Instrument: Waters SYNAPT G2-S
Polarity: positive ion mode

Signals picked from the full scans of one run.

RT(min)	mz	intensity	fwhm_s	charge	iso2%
1.26	119.089	3.9e2	28	-	-
1.26	313.084	3.9e2	20	-	-
1.34	268.104	1.8e3	16	-	-
1.34	151.062	1.2e3	16	-	-
1.34	267.076	7.2e2	40	-	-
1.34	151.040	5.5e2	15	-	-
1.34	193.930	4.6e2	36	-	-
1.40	189.044	1.4e3	13	-	-
1.40	159.958	4.9e2	33	-	-
1.47	381.016	7.6e2	16	-	-
1.47	164.987	7.6e2	20	-	-
1.47	153.911	2.5e2	20	-	-
1.53	251.137	1.4e3	24	-	-
1.53	195.913	1.0e3	31	-	-
1.53	155.082	9.9e2	25	-	-
1.53	186.056	8.7e2	48	-	-
1.53	182.996	7.1e2	16	-	-
1.61	128.071	1.6e3	32	-	-
1.61	159.065	1.5e3	20	-	-
1.61	137.988	8.2e2	43	-	-
1.73	313.089	1.7e3	17	-	-
1.73	172.075	1.3e3	29	-	-
1.81	453.099	1.6e3	41	-	-
1.81	244.062	1.4e3	40	-	-
1.81	380.094	1.2e3	41	-	-
1.81	122.061	9.6e2	12	-	-
1.86	241.119	1.8e3	33	-	-
1.86	254.139	1.8e3	25	-	-
1.86	382.113	1.7e3	37	-	-
1.86	241.069	1.7e3	13	-	-
1.86	162.023	1.7e3	40	-	-
1.86	283.077	1.7e3	25	-	-
1.86	193.098	1.6e3	29	-	-
1.86	351.107	1.5e3	24	-	-
1.86	238.144	1.3e3	20	-	-
1.86	188.035	1.3e3	32	-	-
1.86	247.059	1.1e3	45	-	-
1.95	212.128	1.8e3	25	-	-
1.95	236.128	1.8e3	34	-	-
1.95	109.065	1.7e3	34	-	-
1.95	292.117	1.7e3	32	-	-
1.95	141.055	1.5e3	32	-	-
1.95	145.065	1.3e3	50	-	-
1.95	282.132	1.3e3	25	-	-
1.95	250.070	1.1e3	17	-	-
2.01	169.049	1.8e3	36	-	-
2.01	425.102	1.7e3	20	-	-
2.01	270.133	1.6e3	29	-	-
2.01	183.065	1.6e3	37	-	-
2.01	218.118	1.5e3	29	-	-
2.01	250.143	1.5e3	20	-	-
2.01	412.122	1.2e3	29	-	-
2.01	239.138	1.0e3	37	-	-
2.09	260.092	1.9e3	44	-	-
2.09	265.068	1.7e3	20	-	-
2.09	422.141	1.7e3	20	-	-
2.09	267.085	1.6e3	29	-	-
2.09	208.133	1.6e3	24	-	-
2.09	220.134	1.4e3	17	-	-
2.09	384.130	1.2e3	66	-	-
2.09	163.087	1.2e3	41	-	-
2.09	481.130	1.1e3	29	-	-
2.09	177.091	1.1e3	65	-	-
2.14	135.081	1.5e3	20	-	-
2.14	117.071	1.0e3	57	-	-
2.20	441.140	1.8e3	37	-	-
2.20	387.160	1.4e3	32	-	-
2.20	275.092	1.3e3	40	-	-
2.20	295.116	1.1e3	32	-	-
2.34	290.102	1.8e3	33	-	-
2.34	421.110	1.7e3	29	-	-
2.34	168.081	9.2e2	24	-	-
2.34	330.135	8.4e2	42	-	-
2.42	137.096	1.4e3	37	-	-
2.48	449.106	1.8e3	33	-	-
2.48	189.091	1.8e3	52	-	-
2.48	318.226	1.6e3	25	-	-
2.48	105.070	1.5e3	69	-	-
2.48	453.137	1.3e3	37	-	-
2.48	269.099	1.0e3	17	-	-
2.48	291.085	9.7e2	25	-	-
2.48	237.111	9.4e2	44	-	-
2.56	403.101	1.8e3	15	-	-
2.56	297.130	1.5e3	45	-	-
2.56	121.101	1.5e3	40	-	-
2.56	195.101	1.4e3	20	-	-
2.56	419.094	1.1e3	33	-	-
2.56	471.182	1.0e3	28	-	-
2.56	339.141	6.5e2	33	-	-
2.56	273.113	6.4e2	37	-	-
2.62	317.100	1.6e3	28	-	-
2.62	373.146	1.5e3	52	-	-
2.62	182.129	1.5e3	24	-	-
2.62	103.055	1.1e3	48	-	-
2.62	439.159	1.1e3	20	-	-
2.62	175.112	1.1e3	60	-	-
2.62	219.138	6.8e2	44	-	-
2.68	211.095	1.7e3	25	-	-
2.68	205.123	8.4e2	52	-	-
2.76	175.075	1.8e3	28	-	-
